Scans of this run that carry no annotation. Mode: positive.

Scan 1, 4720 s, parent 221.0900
Mz = np.array([102.9525, 104.9681, 116.9681, 118.9837, 132.9993, 161.0306, 179.0412, 221.0879])
y = np.array([1, 3, 2, 33, 2, 30, 8, 100])

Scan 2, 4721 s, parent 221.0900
Mz = np.array([109.1189, 123.0890, 125.1268, 137.1582, 149.1514, 151.1738, 161.0529, 162.0983, 163.0624, 165.2155, 175.1530, 179.1603, 185.2133, 203.0978, 203.9943])
y = np.array([9, 15, 14, 4, 4, 6, 62, 6, 15, 6, 12, 19, 9, 100, 6])

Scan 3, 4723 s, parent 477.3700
Mz = np.array([123.0585, 319.2890, 329.2008, 370.1374, 389.3480, 401.4436, 403.2092, 415.4101, 417.3235, 419.3115, 420.3741, 421.2101, 431.3850, 433.4273, 441.3563, 449.4089, 459.3913, 460.2318, 468.7384])
y = np.array([5, 4, 4, 6, 5, 4, 12, 4, 15, 13, 4, 12, 8, 4, 10, 4, 100, 55, 5])

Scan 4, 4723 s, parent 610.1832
Mz = np.array([100.1123, 149.0449, 221.0841, 239.0948, 266.9988, 281.0511, 283.2632, 285.0096, 299.0618, 344.9765, 355.0698, 400.9846, 415.0369, 418.9955])
y = np.array([5, 17, 27, 14, 5, 14, 7, 29, 19, 5, 100, 13, 10, 7])

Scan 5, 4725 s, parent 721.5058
Mz = np.array([100.1122, 184.0729, 185.0774, 546.2343])
y = np.array([11, 100, 11, 4])

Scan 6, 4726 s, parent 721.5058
Mz = np.array([183.9649, 295.2248, 427.4161, 485.4295, 491.3699, 493.2578, 515.3939, 537.4620, 559.4464, 578.7936, 589.5308, 591.3898, 597.6630, 619.7941, 623.7112, 633.3982, 645.6272, 660.9854, 661.6135, 663.4932, 665.3728, 676.6279, 685.6631, 686.5807, 689.5555, 702.7944, 703.5602, 704.4528])
y = np.array([36, 8, 11, 9, 11, 10, 12, 8, 8, 10, 16, 19, 9, 8, 10, 9, 12, 17, 61, 20, 9, 16, 12, 17, 12, 18, 100, 30])

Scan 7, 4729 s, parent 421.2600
Mz = np.array([127.1060, 128.1370, 155.0285, 195.1826, 276.2207, 277.2613, 279.2421, 291.1520, 293.3627, 295.1949, 307.3637, 309.2197, 333.3371, 347.2559, 359.3030, 361.3468, 363.1992, 375.3721, 379.2275, 385.4019, 393.4155, 403.3696, 404.4395])
y = np.array([5, 6, 6, 4, 5, 6, 6, 6, 4, 11, 4, 5, 5, 5, 6, 18, 7, 5, 6, 9, 5, 100, 11])

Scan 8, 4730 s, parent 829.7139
Mz = np.array([183.9969, 573.5115, 688.6705, 699.4637, 742.1443, 767.9323, 769.6000, 770.5966, 771.6587, 793.8314, 810.9296, 811.8022, 812.7766, 813.5836])
y = np.array([100, 6, 11, 5, 5, 4, 18, 6, 13, 6, 9, 88, 19, 5])

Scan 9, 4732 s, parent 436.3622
Mz = np.array([100.0844, 322.9044, 324.9902, 376.2672, 378.2412, 391.2288, 392.1287, 417.4910, 418.3494, 419.2318])
y = np.array([74, 6, 6, 4, 4, 100, 5, 6, 27, 13])

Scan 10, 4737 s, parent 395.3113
Mz = np.array([95.1146, 109.1230, 111.1475, 123.0804, 125.1141, 137.0327, 151.0559, 165.1438, 191.1400, 193.2214, 223.0994, 233.1634, 289.3481, 293.3031, 307.1600, 321.1925, 333.3228, 335.3013, 349.2595, 351.4079, 353.2643, 359.3070, 377.2317, 378.2891])
y = np.array([6, 6, 5, 9, 6, 6, 11, 6, 5, 4, 5, 4, 5, 4, 5, 6, 6, 13, 7, 6, 6, 23, 100, 10])

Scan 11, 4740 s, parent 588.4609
Mz = np.array([123.0740, 142.0347, 311.0980, 400.2300, 441.3994, 442.3261, 458.4204, 469.3989, 470.4120, 475.3519, 476.4339, 489.4827, 511.1762, 512.3810, 514.3657, 518.5433, 525.5388, 528.4866, 529.4950, 530.4296, 531.5154, 532.3671, 543.5746, 546.7070, 552.7057, 553.5151, 570.4463, 571.4989])
y = np.array([5, 22, 5, 5, 4, 4, 5, 5, 5, 7, 5, 8, 4, 5, 7, 7, 5, 16, 5, 19, 8, 5, 5, 5, 6, 10, 100, 41])

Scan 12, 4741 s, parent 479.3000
Mz = np.array([111.0821, 123.0937, 151.1516, 193.1337, 323.2350, 347.2849, 367.2565, 380.1760, 391.3873, 403.3036, 405.4529, 417.4077, 419.2316, 421.2460, 434.4109, 435.4187, 437.4357, 443.3578, 460.5478, 461.3697, 462.2468])
y = np.array([5, 6, 6, 6, 4, 5, 5, 5, 5, 5, 5, 12, 37, 23, 53, 6, 8, 15, 13, 100, 14])

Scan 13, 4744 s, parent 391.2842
Mz = np.array([71.0744, 113.0638, 148.9715, 166.9738, 261.1089, 279.1172, 373.3240])
y = np.array([12, 37, 100, 21, 17, 89, 13])

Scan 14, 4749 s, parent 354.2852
Mz = np.array([103.0856, 175.1052, 337.2689])
y = np.array([100, 69, 29])

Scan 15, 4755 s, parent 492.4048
Mz = np.array([447.3513, 448.3379, 475.3667])
y = np.array([12, 100, 13])

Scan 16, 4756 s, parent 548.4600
Mz = np.array([123.0446, 294.2581, 305.1420, 417.2449, 418.2532, 420.4188, 448.3112, 449.3913, 460.4385, 461.3219, 471.1155, 475.3176, 486.5886, 487.7150, 488.5149, 489.4560, 490.3457, 491.4321, 492.3932, 493.3156, 495.1566, 503.4550, 512.3083, 513.2858, 529.6761, 530.4768, 531.4473, 539.4100])
y = np.array([5, 5, 13, 8, 13, 5, 10, 42, 6, 4, 8, 15, 4, 9, 14, 6, 14, 6, 5, 6, 4, 6, 9, 7, 16, 100, 50, 5])

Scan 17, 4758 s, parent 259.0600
Mz = np.array([109.1133, 135.0605, 144.0889, 146.8746, 151.1452, 153.1775, 156.9404, 159.1686, 174.0090, 179.0607, 185.1167, 199.1330, 201.1469, 213.1786, 214.2000, 215.1887, 217.1290, 218.1202, 224.1782, 230.1940, 231.1759, 240.1963, 241.1448, 242.1317, 249.9321])
y = np.array([4, 5, 9, 7, 7, 5, 5, 6, 5, 6, 15, 48, 6, 7, 7, 13, 59, 6, 9, 12, 8, 5, 100, 83, 14])

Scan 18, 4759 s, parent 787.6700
Mz = np.array([183.9747, 727.6772, 729.6490, 751.6710, 769.6189, 770.5856])
y = np.array([100, 6, 5, 5, 54, 8])

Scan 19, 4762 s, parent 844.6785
Mz = np.array([184.0177, 184.9621, 659.6893, 826.7466, 827.8013])
y = np.array([100, 6, 5, 27, 7])

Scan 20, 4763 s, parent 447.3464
Mz = np.array([99.1048, 141.0707, 148.9662, 289.0691, 307.1474])
y = np.array([16, 68, 6, 100, 31])

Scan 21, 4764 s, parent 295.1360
Mz = np.array([123.1510, 125.0621, 137.0994, 149.1250, 157.1365, 181.0639, 207.0641, 221.1642, 235.2278, 237.0688, 249.2508, 253.1685, 259.2815, 267.2379, 277.1586, 278.2234])
y = np.array([5, 4, 5, 9, 5, 4, 6, 7, 10, 100, 8, 6, 11, 5, 90, 8])

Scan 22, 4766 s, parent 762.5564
Mz = np.array([100.1122, 124.9999, 184.0732, 495.2658, 551.3279])
y = np.array([72, 5, 100, 19, 10])

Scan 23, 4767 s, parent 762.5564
Mz = np.array([184.0015, 607.4840, 663.4637, 744.7294])
y = np.array([24, 9, 100, 6])

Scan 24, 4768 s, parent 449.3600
Mz = np.array([99.1291, 141.0883, 142.1139, 143.1647, 149.9627, 253.2424, 289.0555, 290.1929, 291.1682, 307.3365, 308.2156, 309.1863, 361.3379, 387.4073, 389.3250, 391.3784, 413.3621, 431.3353, 432.2886, 433.1613])
y = np.array([19, 82, 68, 14, 7, 5, 35, 100, 88, 10, 21, 41, 4, 5, 20, 14, 7, 79, 14, 6])

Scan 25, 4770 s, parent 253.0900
Mz = np.array([100.1123, 108.9266, 116.9679, 126.9371, 132.9629, 150.9733, 168.9839, 195.0360, 211.0307, 235.1676])
y = np.array([6, 43, 5, 12, 16, 5, 100, 8, 22, 4])

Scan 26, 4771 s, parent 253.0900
Mz = np.array([169.0040, 179.0767, 193.1073, 195.0395, 197.1692, 207.2413, 210.9999, 217.1059, 235.1616])
y = np.array([8, 4, 10, 23, 6, 9, 100, 8, 54])

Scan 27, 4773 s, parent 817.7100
Mz = np.array([184.0157, 184.9543, 186.0712, 757.7443, 758.6952, 798.9631, 799.7379, 800.7238])
y = np.array([100, 20, 6, 7, 4, 8, 37, 6])

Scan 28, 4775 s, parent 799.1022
Mz = np.array([184.0626, 411.1013, 429.1981, 525.8732, 538.5087, 547.3561, 553.7195, 593.7195, 610.5846, 635.7103, 657.6628, 667.4242, 669.5637, 681.3981, 699.6244, 725.2615, 738.7594, 739.6466, 740.6156, 741.9133, 753.8644, 755.3088, 762.7301, 763.8326, 771.6672, 780.7743, 781.7998, 782.7837])
y = np.array([29, 8, 8, 7, 6, 6, 9, 7, 5, 5, 8, 6, 9, 5, 8, 5, 7, 95, 57, 9, 10, 10, 6, 10, 6, 52, 100, 10])

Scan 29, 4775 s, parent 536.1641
Mz = np.array([100.1122, 147.0656, 149.0448, 167.0553, 221.0841, 223.0634, 225.0428, 239.0948, 281.0511, 299.0618, 326.9657, 341.0178, 344.9763, 359.0283, 415.0366, 417.8568])
y = np.array([9, 5, 61, 13, 13, 10, 6, 5, 78, 100, 6, 9, 24, 15, 37, 7])

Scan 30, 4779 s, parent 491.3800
Mz = np.array([193.0805, 236.9882, 254.9456, 329.1789, 333.3109, 345.2415, 361.2950, 379.3446, 391.3684, 392.3204, 403.2809, 417.2915, 428.3942, 430.5090, 431.3437, 433.2824, 434.4916, 435.1829, 445.4005, 446.3146, 449.0876, 449.8845, 455.2444, 456.2000, 473.4057, 474.3296, 475.4025, 482.8927])
y = np.array([6, 5, 4, 8, 6, 4, 5, 4, 9, 12, 13, 10, 4, 6, 20, 17, 9, 18, 5, 9, 8, 6, 13, 5, 100, 27, 4, 9])

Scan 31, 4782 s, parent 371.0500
Mz = np.array([106.1305, 111.0611, 129.0234, 147.0517, 195.0090, 241.1314, 259.1717, 268.3227, 269.1286, 295.0033, 311.0564, 313.1931, 325.3206, 328.9969, 329.6660, 352.2767, 353.1823, 354.2571, 355.0864])
y = np.array([4, 4, 19, 18, 20, 17, 78, 14, 4, 13, 13, 5, 5, 100, 10, 10, 50, 5, 63])

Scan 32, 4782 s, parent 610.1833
Mz = np.array([100.1121, 149.0449, 167.0555, 221.0842, 225.0432, 239.0950, 255.2311, 266.9989, 281.0511, 283.2634, 285.0097, 299.0619, 326.9667, 344.9762, 355.0698, 400.9844, 415.0371, 418.9951])
y = np.array([8, 41, 8, 59, 5, 25, 4, 16, 33, 22, 100, 41, 5, 14, 92, 26, 7, 15])

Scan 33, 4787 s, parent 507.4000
Mz = np.array([377.2680, 419.3302, 447.3205, 448.3279, 449.4582, 450.1842, 461.4236, 462.3634, 463.2960, 471.4826, 489.4027, 490.3272])
y = np.array([4, 4, 16, 11, 21, 17, 20, 100, 4, 15, 86, 20])

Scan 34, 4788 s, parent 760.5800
Mz = np.array([183.9676, 184.9695, 280.9562, 282.9681, 431.0756, 503.2158, 504.1890, 505.0863, 700.6030, 742.1333, 742.8057, 743.6743])
y = np.array([100, 4, 11, 8, 6, 7, 8, 20, 5, 5, 24, 8])

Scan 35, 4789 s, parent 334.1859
Mz = np.array([99.1342, 101.1087, 109.0243, 113.0563, 115.1285, 123.0708, 125.1017, 131.1272, 141.0697, 149.0339, 155.1028, 157.0373, 167.0902, 169.1088, 171.0830, 187.0878, 204.1601, 257.2195, 267.2372, 274.3236, 288.2834, 289.2831, 292.3338, 298.1929, 299.1973, 306.3834, 316.1995, 317.1648])
y = np.array([10, 57, 21, 33, 41, 18, 10, 12, 15, 21, 13, 10, 14, 19, 32, 14, 14, 16, 10, 19, 18, 11, 19, 8, 24, 15, 74, 100])

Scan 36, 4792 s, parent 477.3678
Mz = np.array([137.1015, 151.1292, 309.2885, 329.2153, 370.1202, 389.4014, 403.2099, 415.4759, 417.3465, 419.3450, 420.2777, 421.2398, 431.4492, 441.4612, 459.3996, 460.2430])
y = np.array([5, 6, 4, 7, 7, 6, 12, 5, 20, 15, 6, 8, 8, 11, 100, 50])

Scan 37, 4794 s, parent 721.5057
Mz = np.array([100.1120, 184.0730, 185.0765, 278.2391, 382.9467])
y = np.array([6, 100, 11, 4, 4])

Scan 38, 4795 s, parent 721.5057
Mz = np.array([184.0088, 211.1182, 397.2960, 455.3787, 477.3791, 503.4343, 531.3928, 533.4227, 575.4114, 580.5327, 589.5698, 591.4748, 595.2028, 597.4660, 609.4446, 621.4856, 633.6150, 647.4043, 658.8949, 659.6174, 661.4440, 663.4346, 664.6752, 685.6353, 702.8027, 703.6536, 704.8219, 712.4330])
y = np.array([44, 11, 15, 11, 11, 12, 11, 31, 22, 11, 21, 29, 13, 12, 11, 13, 14, 34, 11, 13, 90, 28, 16, 15, 23, 100, 43, 13])

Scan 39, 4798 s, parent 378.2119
Mz = np.array([97.0633, 99.0816, 101.0990, 109.0684, 111.1451, 113.0672, 115.1405, 123.0537, 125.1037, 137.1138, 171.0311, 248.1650, 290.3570, 315.2311, 318.1443, 319.1926, 320.2448, 321.2377, 331.4130, 333.3560, 334.3058, 336.2535, 342.3474, 343.1871, 359.3725, 360.2503, 361.2108, 362.1994])
y = np.array([15, 24, 8, 7, 11, 13, 18, 13, 10, 7, 9, 14, 9, 8, 29, 7, 12, 10, 7, 11, 7, 12, 12, 18, 19, 100, 80, 9])

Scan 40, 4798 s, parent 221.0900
Mz = np.array([104.9681, 116.9681, 118.9838, 132.9994, 160.9269, 161.0306, 179.0413, 221.0879])
y = np.array([3, 2, 32, 2, 1, 29, 8, 100])

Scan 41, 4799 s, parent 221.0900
Mz = np.array([123.0995, 125.1035, 133.0769, 139.1458, 147.1893, 151.1334, 159.1188, 161.0213, 163.0914, 165.0826, 175.0946, 177.1536, 178.1168, 179.0861, 193.1583, 203.0970, 204.1636])
y = np.array([6, 4, 7, 6, 6, 8, 6, 28, 18, 13, 25, 13, 7, 14, 10, 100, 6])

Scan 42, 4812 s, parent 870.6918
Mz = np.array([183.9604, 575.5869, 597.4800, 608.5724, 619.6696, 685.7256, 698.7579, 724.4259, 782.6653, 785.6212, 793.9873, 808.8690, 810.7466, 811.6982, 812.8285, 826.8926, 828.0590, 834.7610, 851.8149, 852.8597, 853.8901])
y = np.array([100, 5, 5, 8, 6, 5, 4, 5, 5, 6, 4, 4, 21, 9, 12, 5, 4, 4, 8, 60, 23])

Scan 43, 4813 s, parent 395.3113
Mz = np.array([109.0382, 111.1148, 123.1410, 125.1073, 137.0882, 151.0666, 165.0257, 179.1016, 191.2184, 193.2143, 207.2180, 223.0948, 251.0426, 263.2201, 265.0684, 281.1518, 307.1758, 317.1791, 321.1850, 335.2444, 337.1346, 349.2634, 359.3630, 377.2678, 378.2079])
y = np.array([11, 5, 11, 9, 9, 12, 8, 4, 7, 10, 4, 4, 5, 4, 5, 6, 7, 6, 7, 26, 9, 4, 28, 100, 10])

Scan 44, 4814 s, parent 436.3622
Mz = np.array([100.1007, 323.0087, 325.0283, 376.3231, 378.3518, 390.2605, 391.2630, 392.2598, 400.4489, 417.4658, 418.4395, 419.3072])
y = np.array([82, 7, 9, 12, 6, 5, 100, 4, 6, 5, 43, 23])

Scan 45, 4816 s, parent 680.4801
Mz = np.array([550.4757, 606.4189, 608.5110, 620.5659, 622.6498, 623.5682, 624.4086, 635.6229, 644.8334, 645.7516, 662.4928, 663.5278])
y = np.array([4, 7, 5, 9, 11, 6, 20, 4, 8, 6, 100, 33])

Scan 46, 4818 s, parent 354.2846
Mz = np.array([103.0743, 175.0582, 337.2669])
y = np.array([100, 68, 30])

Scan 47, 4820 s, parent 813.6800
Mz = np.array([184.0341, 628.6647, 795.7435, 796.8270])
y = np.array([100, 9, 33, 5])

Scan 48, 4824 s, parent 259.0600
Mz = np.array([131.1658, 149.1766, 156.8785, 159.0983, 163.0954, 175.1046, 184.1833, 185.1137, 185.9583, 199.0805, 201.1846, 203.1158, 213.1938, 215.1136, 217.1042, 225.1007, 227.1417, 231.1899, 241.1237, 242.1266])
y = np.array([7, 4, 10, 4, 9, 21, 4, 26, 5, 44, 10, 10, 15, 13, 64, 5, 32, 16, 100, 63])

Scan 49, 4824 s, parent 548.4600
Mz = np.array([95.0852, 100.1122, 101.1154, 305.1403])
y = np.array([5, 100, 15, 5])

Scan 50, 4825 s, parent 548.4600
Mz = np.array([305.0667, 306.1856, 341.2563, 349.6615, 366.1856, 417.2638, 418.3269, 421.2390, 430.7660, 448.3506, 449.3904, 475.5382, 487.3687, 488.4578, 493.3260, 502.4755, 503.4676, 505.5060, 507.5599, 512.6769, 513.4084, 529.7413, 530.4697, 531.4745, 539.5278])
y = np.array([11, 11, 5, 5, 5, 6, 17, 5, 5, 18, 37, 8, 6, 21, 6, 12, 6, 4, 4, 10, 9, 16, 100, 50, 4])

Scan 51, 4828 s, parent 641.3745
Mz = np.array([194.9941, 197.1296, 253.0770, 283.3332, 284.2774, 311.2687, 312.3563, 325.1816, 377.3272, 395.2308, 397.2349, 409.2707, 453.3315, 469.4366, 479.3930, 547.2466, 553.4580, 565.3584, 567.4504, 578.6008, 581.3964, 583.4426, 597.6993, 599.0442, 622.8251, 623.5498, 624.5048, 625.4686])
y = np.array([40, 9, 10, 33, 12, 11, 11, 9, 11, 12, 11, 11, 13, 14, 10, 11, 10, 13, 27, 11, 34, 36, 10, 15, 30, 100, 33, 9])

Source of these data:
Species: Mus musculus
Mass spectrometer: LTQ Orbitrap Velos
Sample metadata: material: lung; method: lipidomics LC-MS/MS positive mode, LTQ Orbitrap Velos; time: 1 days
Project: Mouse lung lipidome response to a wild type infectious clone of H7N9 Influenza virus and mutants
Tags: omics, lipidomics, H7N9
Repository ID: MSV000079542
